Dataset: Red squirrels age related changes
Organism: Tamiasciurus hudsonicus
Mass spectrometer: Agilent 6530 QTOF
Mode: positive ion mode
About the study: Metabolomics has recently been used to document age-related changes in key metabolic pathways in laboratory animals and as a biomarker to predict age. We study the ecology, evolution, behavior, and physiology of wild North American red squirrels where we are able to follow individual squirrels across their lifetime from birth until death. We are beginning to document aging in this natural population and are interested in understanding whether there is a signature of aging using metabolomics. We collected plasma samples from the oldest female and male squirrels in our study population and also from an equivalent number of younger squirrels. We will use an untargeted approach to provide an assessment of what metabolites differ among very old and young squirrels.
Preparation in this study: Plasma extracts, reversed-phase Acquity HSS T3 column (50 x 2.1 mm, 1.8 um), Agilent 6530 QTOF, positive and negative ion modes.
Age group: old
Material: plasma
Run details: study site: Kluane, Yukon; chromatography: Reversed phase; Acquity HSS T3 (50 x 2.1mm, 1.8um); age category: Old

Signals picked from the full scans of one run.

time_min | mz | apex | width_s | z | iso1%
23.90 | 299.294 | 5.5e3 | 3 | - | -
23.90 | 318.267 | 4.4e3 | 3 | - | -
23.90 | 74.097 | 3.4e3 | 4 | - | -
23.91 | 293.178 | 1.5e4 | 4 | 2 | 32
23.91 | 592.460 | 1.5e4 | 3 | 1 | 44
23.91 | 839.567 | 1.1e4 | 2 | 2 | 100
23.91 | 322.678 | 9.7e3 | 3 | 2 | 36
23.91 | 620.491 | 9.5e3 | 3 | 1 | 47
23.91 | 442.320 | 9.0e3 | 3 | 2 | 63
23.91 | 848.556 | 8.5e3 | 2 | 2 | 84
23.91 | 585.358 | 8.3e3 | 3 | - | -
23.91 | 566.875 | 8.0e3 | 3 | - | -
23.91 | 575.362 | 7.0e3 | 3 | 2 | 59
23.91 | 578.450 | 6.6e3 | 3 | - | -
23.91 | 323.676 | 5.0e3 | 3 | 2 | 43
23.91 | 682.478 | 3.9e3 | 3 | - | -
23.91 | 313.690 | 3.7e3 | 4 | 2 | 48
23.91 | 434.142 | 3.6e3 | 3 | - | -
23.91 | 956.141 | 3.4e3 | 3 | 2 | 114
23.92 | 831.572 | 1.2e4 | 2 | 2 | 97
23.92 | 649.329 | 5.1e3 | 4 | 1 | 39
23.92 | 842.059 | 5.1e3 | 2 | 2 | 63
23.92 | 750.542 | 4.6e3 | 8 | 1 | 56
23.92 | 567.866 | 4.0e3 | 4 | 2 | 96
23.93 | 576.462 | 1.5e4 | 4 | 1 | 39
23.93 | 604.496 | 1.4e4 | 4 | 1 | 44
23.93 | 558.377 | 9.5e3 | 3 | 2 | 60
23.93 | 823.571 | 8.7e3 | 3 | 2 | 118
23.93 | 833.065 | 7.4e3 | 3 | 2 | 88
23.93 | 952.641 | 4.7e3 | 3 | 1 | 41
23.93 | 948.143 | 4.0e3 | 3 | 2 | 120
23.93 | 622.480 | 3.9e3 | 5 | 1 | 56
23.94 | 815.576 | 7.4e3 | 2 | 2 | 96
23.94 | 314.682 | 4.9e3 | 4 | 2 | 39
23.94 | 672.336 | 4.2e3 | 3 | 1 | 47
23.94 | 615.360 | 3.1e3 | 4 | 1 | 38
23.94 | 752.521 | 1.6e4 | 3 | 1 | 40
23.94 | 285.181 | 1.3e4 | 3 | 2 | 40
23.94 | 940.148 | 7.4e3 | 3 | 2 | 113
23.94 | 633.333 | 5.1e3 | 4 | 1 | 38
23.95 | 682.944 | 3.9e3 | 4 | - | -
23.96 | 764.520 | 1.0e4 | 4 | 1 | 49
23.96 | 674.950 | 7.9e3 | 3 | 2 | 82
23.96 | 683.941 | 4.7e3 | 3 | 1 | 66
23.97 | 500.314 | 5.9e3 | 7 | 1 | 31
23.98 | 726.545 | 7.4e3 | 6 | - | -
23.99 | 337.165 | 3.7e3 | 8 | 1 | 27
23.99 | 715.574 | 4.2e3 | 4 | 1 | 48
24.00 | 808.514 | 1.1e4 | 5 | 2 | 97
24.00 | 738.509 | 9.3e3 | 5 | 1 | 42
24.00 | 335.153 | 3.6e3 | 6 | 1 | 21
24.00 | 808.014 | 3.1e3 | 4 | - | -
24.01 | 418.741 | 1.6e4 | 6 | 2 | 50
24.01 | 419.740 | 8.7e3 | 6 | 2 | 45
24.01 | 502.331 | 7.1e3 | 6 | 1 | 32
24.01 | 417.740 | 5.0e3 | 6 | 2 | 48
24.02 | 418.740 | 1.7e4 | 7 | 2 | 48
24.02 | 702.545 | 8.8e3 | 4 | - | -
24.02 | 882.481 | 4.4e3 | 6 | 1 | 50
24.02 | 760.501 | 3.3e3 | 3 | - | -
24.02 | 921.481 | 3.3e3 | 7 | 1 | 78
24.03 | 615.261 | 5.2e3 | 6 | 1 | 41
24.03 | 864.507 | 4.8e3 | 6 | 1 | 47
24.03 | 909.547 | 4.3e3 | 5 | 1 | 53
24.03 | 870.522 | 4.0e3 | 4 | 1 | 60
24.03 | 613.247 | 4.0e3 | 8 | 1 | 44
24.04 | 168.982 | 2.0e4 | 5 | - | -
24.04 | 84.960 | 1.8e4 | 5 | - | -
24.04 | 145.955 | 1.3e4 | 5 | 1 | 10
24.04 | 99.970 | 1.2e4 | 5 | - | -
24.04 | 101.964 | 4.3e3 | 5 | - | -
24.04 | 860.493 | 3.3e3 | 4 | 1 | 55
24.04 | 174.958 | 3.1e3 | 4 | - | -
24.04 | 138.972 | 3.1e3 | 5 | - | -
24.04 | 854.569 | 1.4e4 | 3 | 1 | 52
24.04 | 876.550 | 6.7e3 | 3 | 1 | 52
24.04 | 127.957 | 6.1e3 | 6 | - | -
24.04 | 691.574 | 4.5e3 | 4 | 1 | 42
24.04 | 791.031 | 3.1e3 | 2 | - | -
24.05 | 397.756 | 9.4e3 | 3 | - | -
24.05 | 787.530 | 6.4e3 | 4 | 2 | 64
24.05 | 764.042 | 4.1e3 | 2 | 2 | 117
24.05 | 476.316 | 4.0e3 | 3 | 1 | 27
24.06 | 761.034 | 8.8e3 | 3 | 2 | 93
24.06 | 749.035 | 4.2e3 | 6 | 2 | 102
24.06 | 814.539 | 4.1e3 | 10 | - | -
24.06 | 770.022 | 4.1e3 | 3 | 1 | 76
24.06 | 759.554 | 3.3e3 | 7 | - | -
24.07 | 400.765 | 1.3e4 | 6 | - | -
24.07 | 792.551 | 1.1e4 | 6 | 1 | 60
24.07 | 770.543 | 3.9e3 | 4 | 1 | 56
24.08 | 776.578 | 6.0e3 | 4 | - | -
24.09 | 798.510 | 7.6e3 | 5 | - | -
24.09 | 731.534 | 9.5e3 | 5 | 2 | 82
24.09 | 401.266 | 8.0e3 | 5 | - | -
24.09 | 728.029 | 3.2e3 | 5 | 1 | 56
24.10 | 381.250 | 5.8e3 | 5 | 2 | 45
24.10 | 752.552 | 4.5e3 | 5 | - | -
24.11 | 380.251 | 1.0e4 | 6 | 2 | 48
24.11 | 728.554 | 6.7e3 | 7 | - | -
24.11 | 401.763 | 6.7e3 | 6 | 2 | 52
24.11 | 399.763 | 3.5e3 | 6 | 2 | 59
24.11 | 379.252 | 3.5e3 | 5 | - | -
24.11 | 397.261 | 3.1e3 | 6 | - | -
24.12 | 786.038 | 3.5e3 | 4 | 2 | 96
24.13 | 794.561 | 4.3e3 | 9 | - | -
24.13 | 729.566 | 3.2e3 | 3 | - | -
24.14 | 774.043 | 8.2e3 | 3 | 2 | 100
24.14 | 403.754 | 5.0e3 | 3 | 2 | 45
24.14 | 794.553 | 4.8e3 | 10 | 1 | 56
24.14 | 783.028 | 3.8e3 | 3 | 1 | 63
24.14 | 434.764 | 3.6e3 | 3 | 2 | 78
24.14 | 431.751 | 6.2e3 | 3 | 2 | 52
24.14 | 834.529 | 4.8e3 | 2 | 1 | 79
24.14 | 432.748 | 3.3e3 | 3 | 1 | 29
24.14 | 430.750 | 3.2e3 | 3 | - | -
24.14 | 707.546 | 3.1e3 | 3 | - | -
24.15 | 825.543 | 8.6e3 | 2 | 2 | 113
24.15 | 502.331 | 7.0e3 | 3 | 1 | 31
24.15 | 810.561 | 5.0e3 | 4 | - | -
24.15 | 615.261 | 3.8e3 | 4 | 1 | 43
24.16 | 766.537 | 1.5e4 | 3 | 1 | 51
24.16 | 801.032 | 5.3e3 | 4 | - | -
24.16 | 813.537 | 3.1e3 | 5 | 2 | 116
24.24 | 740.528 | 1.1e4 | 11 | 1 | 48
24.24 | 775.529 | 6.0e3 | 3 | 2 | 87
24.24 | 714.507 | 3.1e3 | 4 | 1 | 50
24.25 | 751.573 | 4.4e3 | 4 | - | -
24.25 | 678.543 | 3.4e3 | 4 | 1 | 53
24.26 | 397.754 | 1.8e4 | 4 | 2 | 48
24.26 | 788.536 | 1.2e4 | 5 | 2 | 79
24.26 | 406.739 | 6.4e3 | 5 | 2 | 51
24.26 | 798.019 | 4.8e3 | 4 | 2 | 99
24.26 | 367.338 | 3.1e3 | 4 | 1 | 34
24.26 | 407.740 | 3.1e3 | 5 | 2 | 57
24.27 | 143.959 | 1.5e4 | 5 | - | -
24.27 | 184.985 | 1.2e4 | 5 | 1 | 7
24.27 | 168.982 | 9.9e3 | 6 | - | -
24.27 | 145.954 | 6.2e3 | 5 | 1 | 9
24.27 | 791.543 | 5.5e3 | 5 | 2 | 75
24.27 | 798.026 | 4.5e3 | 5 | 2 | 106
24.27 | 337.165 | 3.9e3 | 5 | 1 | 25
24.27 | 717.582 | 3.7e3 | 4 | - | -
24.27 | 824.575 | 3.3e3 | 3 | 1 | 67
24.27 | 127.957 | 3.0e3 | 10 | - | -
24.28 | 794.567 | 1.3e4 | 4 | 1 | 50
24.28 | 84.960 | 9.4e3 | 5 | - | -
24.28 | 502.330 | 7.0e3 | 4 | 1 | 30
24.28 | 754.541 | 6.8e3 | 4 | 1 | 52
24.28 | 99.969 | 5.4e3 | 5 | - | -
24.28 | 140.995 | 4.9e3 | 5 | - | -
24.28 | 141.959 | 4.5e3 | 8 | - | -
24.28 | 816.550 | 4.2e3 | 8 | - | -
24.28 | 615.264 | 3.5e3 | 5 | 1 | 41
24.28 | 418.748 | 3.1e3 | 6 | - | -
24.29 | 419.748 | 9.9e3 | 8 | 2 | 53
24.29 | 802.552 | 9.7e3 | 4 | - | -
24.29 | 811.031 | 5.9e3 | 6 | 2 | 76
24.29 | 801.540 | 1.3e4 | 5 | 2 | 95
24.29 | 792.552 | 8.2e3 | 8 | 1 | 60
24.29 | 728.567 | 7.3e3 | 4 | - | -
24.29 | 810.539 | 6.3e3 | 5 | - | -
24.29 | 767.575 | 5.4e3 | 4 | - | -
24.29 | 420.748 | 5.3e3 | 8 | 2 | 41
24.29 | 803.044 | 3.3e3 | 6 | - | -
24.30 | 727.573 | 8.9e3 | 4 | - | -
24.30 | 811.024 | 6.0e3 | 6 | 2 | 75
24.31 | 504.344 | 3.3e3 | 6 | - | -
24.34 | 813.540 | 7.1e3 | 6 | 2 | 100
24.34 | 856.582 | 1.1e4 | 8 | 1 | 48
24.34 | 422.761 | 1.1e4 | 4 | 2 | 58
24.34 | 822.530 | 4.2e3 | 7 | 2 | 90
24.34 | 835.568 | 4.1e3 | 4 | - | -
24.34 | 825.538 | 3.4e3 | 5 | 2 | 93
24.35 | 854.566 | 1.8e4 | 3 | 1 | 48
24.35 | 764.524 | 8.7e3 | 3 | 1 | 47
24.35 | 772.573 | 7.3e3 | 7 | - | -
24.36 | 739.571 | 5.3e3 | 3 | - | -
24.37 | 478.330 | 5.8e3 | 6 | 1 | 30
24.38 | 811.577 | 6.8e3 | 3 | - | -
24.38 | 790.565 | 3.1e3 | 5 | 1 | 57
24.50 | 777.542 | 8.5e3 | 3 | 2 | 86
24.50 | 716.526 | 5.3e3 | 4 | 1 | 43
24.50 | 381.353 | 3.5e3 | 4 | - | -
24.50 | 787.031 | 3.5e3 | 4 | 1 | 54
24.51 | 398.762 | 1.5e4 | 3 | 2 | 54
24.51 | 804.554 | 1.1e4 | 4 | 1 | 68
24.51 | 478.331 | 6.2e3 | 4 | 1 | 28
24.51 | 754.577 | 5.4e3 | 4 | 1 | 54
24.51 | 756.562 | 4.1e3 | 5 | - | -
24.51 | 790.546 | 4.0e3 | 3 | - | -
24.52 | 125.986 | 8.1e3 | 4 | - | -
24.52 | 143.959 | 5.8e3 | 4 | - | -
24.52 | 814.571 | 4.9e3 | 4 | - | -
24.52 | 184.985 | 4.5e3 | 5 | - | -
24.52 | 84.960 | 4.2e3 | 4 | - | -
24.53 | 423.770 | 1.1e4 | 4 | 2 | 63
24.53 | 820.585 | 7.9e3 | 4 | 1 | 55
24.53 | 802.552 | 7.5e3 | 4 | 2 | 87
24.53 | 168.982 | 4.2e3 | 5 | 1 | 19
